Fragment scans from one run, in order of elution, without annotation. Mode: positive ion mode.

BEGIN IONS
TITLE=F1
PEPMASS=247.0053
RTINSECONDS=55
140.9953 44
143.0107 26
143.9821 33
153.8945 21
159.0072 100
168.9184 17
168.9914 53
171.9039 24
186.9287 47
187.0027 68
END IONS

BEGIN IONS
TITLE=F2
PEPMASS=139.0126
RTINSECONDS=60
78.9740 8
78.9950 21
83.9729 4
88.9923 14
97.0076 100
104.8644 4
106.9716 5
118.0156 9
120.9892 7
122.9668 14
END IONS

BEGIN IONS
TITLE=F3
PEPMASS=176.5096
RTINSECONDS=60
76.9973 3
77.9881 3
86.0027 23
86.9939 8
95.0092 100
96.0036 13
104.0144 50
116.0061 31
125.0109 15
146.0079 15
END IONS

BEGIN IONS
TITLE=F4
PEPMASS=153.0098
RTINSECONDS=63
78.9954 50
97.0078 100
101.0150 22
104.9932 17
106.9748 12
108.9889 16
110.0176 21
118.0148 15
140.9785 29
141.0162 36
END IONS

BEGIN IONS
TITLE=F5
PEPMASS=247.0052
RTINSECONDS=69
140.9971 23
143.0151 29
143.9826 43
153.8949 18
159.0067 100
168.9174 26
168.9922 22
171.9043 44
186.9272 48
187.0022 59
END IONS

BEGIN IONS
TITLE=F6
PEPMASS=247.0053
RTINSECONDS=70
125.0021 23
140.9980 19
143.0112 34
143.9836 25
153.8921 32
159.0073 100
168.9918 26
171.9052 31
186.9284 51
187.0033 77
END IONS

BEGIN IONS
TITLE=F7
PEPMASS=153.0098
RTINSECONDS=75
78.9949 22
97.0064 100
104.9949 19
108.9917 18
109.0104 10
110.0206 27
123.0070 20
138.9986 11
140.9801 35
141.0178 33
END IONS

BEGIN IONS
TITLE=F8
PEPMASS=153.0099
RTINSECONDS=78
78.9954 20
97.0070 100
101.0132 14
109.0111 10
110.0168 12
123.0072 11
132.0137 8
138.9988 10
140.9805 14
141.0162 12
END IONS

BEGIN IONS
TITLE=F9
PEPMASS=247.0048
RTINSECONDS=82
140.9969 26
143.0131 46
143.9827 43
153.8939 26
159.0081 100
168.9173 22
168.9922 46
171.9058 56
186.9284 82
187.0034 59
END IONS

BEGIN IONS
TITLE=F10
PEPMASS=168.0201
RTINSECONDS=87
92.9916 32
100.0007 88
101.0012 42
101.9976 49
102.9722 25
108.0174 100
109.0060 48
111.0039 32
120.9779 18
138.0185 26
END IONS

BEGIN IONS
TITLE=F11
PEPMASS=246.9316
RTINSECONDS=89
124.9990 27
143.0111 48
143.9847 41
153.8935 40
159.0069 100
168.9155 42
171.9027 66
186.9282 71
187.0050 51
189.9154 23
END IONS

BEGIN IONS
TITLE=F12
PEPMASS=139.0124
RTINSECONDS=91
78.9969 54
87.9896 4
88.9852 5
90.9797 11
97.0073 100
108.9897 12
109.0104 15
118.0163 15
120.9935 12
123.9768 4
END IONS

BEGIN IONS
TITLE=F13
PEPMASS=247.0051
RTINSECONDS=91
125.0029 32
143.0119 41
143.9836 33
153.8934 28
159.0064 100
168.9206 20
168.9893 50
171.9053 20
186.9262 73
187.0019 50
END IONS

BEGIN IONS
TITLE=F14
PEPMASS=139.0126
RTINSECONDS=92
78.9948 31
79.0194 10
88.9621 6
88.9869 12
96.0041 11
97.0079 100
99.0011 9
122.9698 11
123.9745 5
125.0005 5
END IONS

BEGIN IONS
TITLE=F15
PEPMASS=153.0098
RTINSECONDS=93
78.9969 41
90.9797 10
97.0074 100
101.0126 10
108.9866 11
118.0157 19
123.0075 29
140.9813 23
141.0142 22
141.9877 11
END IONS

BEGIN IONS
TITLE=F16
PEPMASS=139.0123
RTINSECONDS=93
78.9970 18
79.9875 6
88.9902 5
95.0093 5
97.0073 100
104.9599 15
118.0020 5
122.9691 9
123.9821 5
125.9594 5
END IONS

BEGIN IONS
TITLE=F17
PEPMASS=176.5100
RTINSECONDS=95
76.9979 5
77.9878 3
86.0033 27
86.9935 11
95.0088 100
96.0014 12
104.0139 49
116.0053 25
125.0102 12
146.0070 11
END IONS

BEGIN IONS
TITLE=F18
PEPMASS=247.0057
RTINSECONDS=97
125.0005 23
143.0118 46
143.9835 20
153.8940 23
159.0069 100
168.9183 37
168.9903 36
171.9042 39
186.9270 37
187.0019 32
END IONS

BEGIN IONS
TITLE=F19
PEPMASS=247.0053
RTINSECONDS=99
125.0015 23
143.0117 19
143.9830 23
153.8940 29
159.0069 100
168.9925 25
171.9033 41
186.9285 83
187.0027 56
189.9136 22
END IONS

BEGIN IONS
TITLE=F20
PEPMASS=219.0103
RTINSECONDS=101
97.0079 9
99.0073 6
140.0157 6
140.9938 10
142.9585 6
143.9599 9
143.9841 51
158.9527 7
159.0065 100
219.0124 30
END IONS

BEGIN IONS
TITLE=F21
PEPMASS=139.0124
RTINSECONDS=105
78.9965 21
79.0178 8
86.9920 15
88.9898 15
97.0082 100
104.9548 9
108.9992 12
120.9880 5
122.9692 9
124.9639 10
END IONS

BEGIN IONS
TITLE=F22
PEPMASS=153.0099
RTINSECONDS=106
78.9966 30
97.0069 100
101.0143 16
104.9935 15
108.9922 22
110.0182 18
123.0066 21
140.9796 51
141.0174 39
141.9886 16
END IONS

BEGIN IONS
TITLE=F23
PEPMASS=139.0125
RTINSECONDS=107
78.9958 33
79.0206 17
88.0218 6
88.9901 9
93.9811 5
97.0078 100
98.0007 6
100.9950 7
104.9578 5
122.9705 19
END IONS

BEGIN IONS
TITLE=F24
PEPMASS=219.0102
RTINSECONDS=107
98.9915 13
122.9851 9
125.0241 6
143.9320 8
143.9820 33
147.0510 7
152.9664 17
158.9510 23
159.0065 100
219.0089 22
END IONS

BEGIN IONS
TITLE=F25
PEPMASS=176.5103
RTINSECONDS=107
76.9977 6
86.0034 23
86.9923 10
95.0090 100
96.0014 15
104.0139 47
116.0058 32
117.0016 4
125.0103 16
146.0076 16
END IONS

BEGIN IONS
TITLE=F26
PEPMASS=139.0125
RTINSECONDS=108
78.9970 32
79.0181 15
88.9893 22
95.0074 7
95.9978 10
97.0080 100
99.0057 11
104.0142 10
104.9589 15
122.9659 19
END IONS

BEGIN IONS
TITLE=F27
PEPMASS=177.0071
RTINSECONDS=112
86.0030 29
86.9952 12
95.0090 100
96.0064 34
97.0017 13
104.0137 63
105.0131 13
116.0057 27
117.0046 11
147.0052 14
END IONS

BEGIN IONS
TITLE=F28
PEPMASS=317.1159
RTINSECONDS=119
107.0494 50
151.0074 34
163.0757 31
169.0179 34
183.0325 32
187.0263 50
211.0592 40
213.0059 49
237.0448 100
255.0532 100
END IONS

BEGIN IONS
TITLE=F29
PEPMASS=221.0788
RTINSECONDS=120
118.0408 17
126.9603 14
142.9934 21
145.9241 23
145.9775 26
161.0024 100
161.0557 14
163.9971 14
170.9451 16
180.9403 15
END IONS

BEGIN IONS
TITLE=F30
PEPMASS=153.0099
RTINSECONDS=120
78.9973 40
97.0076 100
101.0140 26
104.9946 17
108.9916 17
110.0189 45
118.0147 35
123.0075 31
140.9803 22
141.0174 41
END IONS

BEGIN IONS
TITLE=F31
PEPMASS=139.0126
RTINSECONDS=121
78.9972 35
88.9603 8
88.9929 23
92.9820 11
93.9858 7
97.0069 100
104.0094 7
120.9899 9
122.9454 9
122.9680 24
END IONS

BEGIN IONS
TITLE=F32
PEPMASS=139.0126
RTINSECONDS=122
78.9950 47
79.0204 9
88.9906 7
97.0074 100
97.9943 5
99.0042 6
109.0121 7
118.0166 12
123.9779 14
125.0032 7
END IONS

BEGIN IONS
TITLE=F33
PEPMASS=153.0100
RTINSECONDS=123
78.9958 14
97.0070 100
104.9934 12
108.9931 12
110.0197 19
118.0170 17
123.0071 42
139.0008 12
140.9802 25
141.0145 32
END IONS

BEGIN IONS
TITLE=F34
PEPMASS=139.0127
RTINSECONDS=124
70.9811 6
78.9970 35
79.0233 12
88.9894 15
95.0103 8
97.0085 100
109.0101 8
118.0191 11
122.9693 11
124.9843 6
END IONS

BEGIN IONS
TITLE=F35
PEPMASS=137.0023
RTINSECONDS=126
77.9871 47
86.0029 44
86.9923 73
87.9979 8
95.0089 95
95.9986 100
103.9917 8
104.0140 83
105.0051 9
116.0048 19
END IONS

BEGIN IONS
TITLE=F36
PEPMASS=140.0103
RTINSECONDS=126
78.9949 32
79.9845 8
80.9923 8
97.0069 100
99.0036 39
101.0083 8
101.9940 20
117.0035 19
124.9631 24
125.9708 11
END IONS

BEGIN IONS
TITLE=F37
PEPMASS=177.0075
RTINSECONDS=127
86.0028 30
86.9980 17
87.9994 10
95.0087 100
96.0059 29
104.0135 54
105.0112 12
116.0059 18
117.0030 19
125.0093 11
END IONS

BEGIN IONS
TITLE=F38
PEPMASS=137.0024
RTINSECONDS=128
76.9981 11
77.9860 21
86.0030 44
86.9932 72
95.0088 100
95.9985 71
97.0014 16
104.0135 43
116.0054 14
125.0109 6
END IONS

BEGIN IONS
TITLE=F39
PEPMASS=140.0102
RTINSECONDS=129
78.9960 12
88.0181 11
88.9885 7
91.9819 11
95.0107 9
97.0072 100
99.0007 15
101.0027 8
108.9715 10
110.0087 16
END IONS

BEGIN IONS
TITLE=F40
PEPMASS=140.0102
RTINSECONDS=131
80.9789 13
80.9907 21
88.9769 12
90.9864 13
97.0092 100
99.0027 67
100.9556 14
120.9864 20
122.9701 10
124.9612 12
END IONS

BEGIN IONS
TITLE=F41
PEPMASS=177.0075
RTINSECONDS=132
86.0033 51
86.9951 34
91.0543 11
95.0086 100
96.0053 41
104.0145 66
105.0130 15
116.0055 62
117.0026 15
125.0105 19
END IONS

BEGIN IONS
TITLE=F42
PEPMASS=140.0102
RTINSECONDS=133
78.9945 60
79.0204 51
80.9913 27
97.0068 100
99.0044 62
105.9736 19
106.9938 26
117.0133 25
124.9645 65
133.9971 19
END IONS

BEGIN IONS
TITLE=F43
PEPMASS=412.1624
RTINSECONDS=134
123.0806 3
128.0637 3
136.0355 3
136.0613 56
143.0851 3
145.0988 8
149.0700 17
161.0948 5
194.0666 5
412.1625 100
END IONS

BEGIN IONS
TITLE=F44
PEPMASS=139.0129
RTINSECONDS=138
78.9966 47
79.0197 35
86.0046 13
86.9919 9
88.9930 13
96.0100 9
97.0080 100
97.9914 15
109.0111 14
122.9654 9
END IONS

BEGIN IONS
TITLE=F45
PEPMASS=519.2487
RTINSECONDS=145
162.0546 15
166.0496 12
169.1014 4
174.0556 7
192.0659 4
214.1234 17
242.1178 52
243.1209 9
260.1289 100
261.1322 13
END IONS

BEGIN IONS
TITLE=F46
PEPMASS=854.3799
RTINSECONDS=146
105.0346 5
282.1107 9
300.1215 100
301.1253 14
449.2263 4
471.2021 51
471.2581 36
472.2049 13
472.2617 8
577.2501 8
END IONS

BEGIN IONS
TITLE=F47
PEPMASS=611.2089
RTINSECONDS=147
70.0651 4
147.0448 12
261.1092 3
300.1227 6
301.1183 5
317.1013 100
318.1068 21
319.1156 9
442.1681 3
533.2344 3
END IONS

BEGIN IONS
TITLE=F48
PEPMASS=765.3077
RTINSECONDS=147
147.0436 6
284.1379 5
317.0894 3
319.1153 4
471.2033 59
471.2594 100
472.2045 14
472.2642 15
487.1952 3
535.1874 3
END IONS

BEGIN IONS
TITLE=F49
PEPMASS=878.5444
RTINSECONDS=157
271.1687 31
289.1794 64
303.1953 32
313.1795 41
331.1914 65
349.2018 100
363.2179 48
367.2139 36
381.2284 53
448.2919 47
END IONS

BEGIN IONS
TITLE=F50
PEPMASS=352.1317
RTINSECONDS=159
95.0841 72
110.9773 66
112.9926 75
119.0840 82
133.0986 63
134.9780 88
152.9887 100
161.0135 90
195.0827 64
230.0916 85
END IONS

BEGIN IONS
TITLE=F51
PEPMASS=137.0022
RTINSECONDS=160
77.9867 17
79.0207 7
86.0026 29
86.9924 67
87.9941 8
95.0087 79
95.9985 100
104.0151 61
116.0053 18
125.0119 9
END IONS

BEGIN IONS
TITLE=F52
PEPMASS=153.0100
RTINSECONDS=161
78.9940 60
88.9904 18
97.0067 100
104.9942 23
106.9742 16
110.0169 26
122.9710 26
123.0096 29
140.9803 42
141.0152 20
END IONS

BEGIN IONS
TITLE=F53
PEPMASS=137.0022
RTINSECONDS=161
77.9873 21
78.9896 4
86.0027 32
86.9924 63
95.0087 100
95.9991 86
97.0027 9
104.0146 40
116.0036 7
125.0121 5
END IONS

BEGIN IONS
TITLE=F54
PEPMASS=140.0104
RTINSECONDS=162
91.9677 18
97.0078 100
99.0049 49
101.0084 23
102.9996 17
110.0107 17
122.0334 17
124.9661 30
125.0006 34
126.9991 20
END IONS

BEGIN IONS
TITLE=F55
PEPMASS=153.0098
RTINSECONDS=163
78.9981 24
97.0072 100
104.9961 30
106.9737 14
108.9888 18
110.0179 21
122.9693 13
140.9792 26
141.0114 22
141.9856 21
END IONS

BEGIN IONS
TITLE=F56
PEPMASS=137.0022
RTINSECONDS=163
77.9884 20
79.0197 8
86.0042 16
86.9931 38
87.9995 5
95.0087 100
95.9987 58
96.9984 8
104.0132 29
116.0070 5
END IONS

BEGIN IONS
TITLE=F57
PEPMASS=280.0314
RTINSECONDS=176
74.9312 64
76.9259 24
79.0211 100
155.0595 27
157.0680 21
169.0120 25
197.0120 25
199.0754 41
262.0154 25
274.9555 23
END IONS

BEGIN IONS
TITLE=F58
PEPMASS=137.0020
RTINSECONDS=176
77.9878 28
86.0038 14
86.9912 39
87.9992 6
95.0084 73
95.9986 100
104.0142 48
107.0075 7
108.0135 8
116.0062 26
END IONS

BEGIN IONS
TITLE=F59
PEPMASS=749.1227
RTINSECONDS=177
121.0632 27
157.0057 92
384.0534 63
385.0536 28
385.1245 25
387.0611 100
403.0239 31
421.0377 45
439.0490 24
567.1589 24
END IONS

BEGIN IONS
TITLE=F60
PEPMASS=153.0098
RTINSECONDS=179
74.9291 21
78.9961 84
79.0187 18
97.0066 100
101.0133 52
106.9740 16
109.0128 16
122.9682 28
140.9789 19
141.0161 48
END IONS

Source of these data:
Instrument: Maxis II HD Bruker q-TOF
Study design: A library of pure natural product standards isolated from various species was analyzed by untargeted LC-MS/MS in positive ion mode to build spectral libraries. of 96-well plates were pooled by column, and blank runs are included.
Run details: run type: standard
Data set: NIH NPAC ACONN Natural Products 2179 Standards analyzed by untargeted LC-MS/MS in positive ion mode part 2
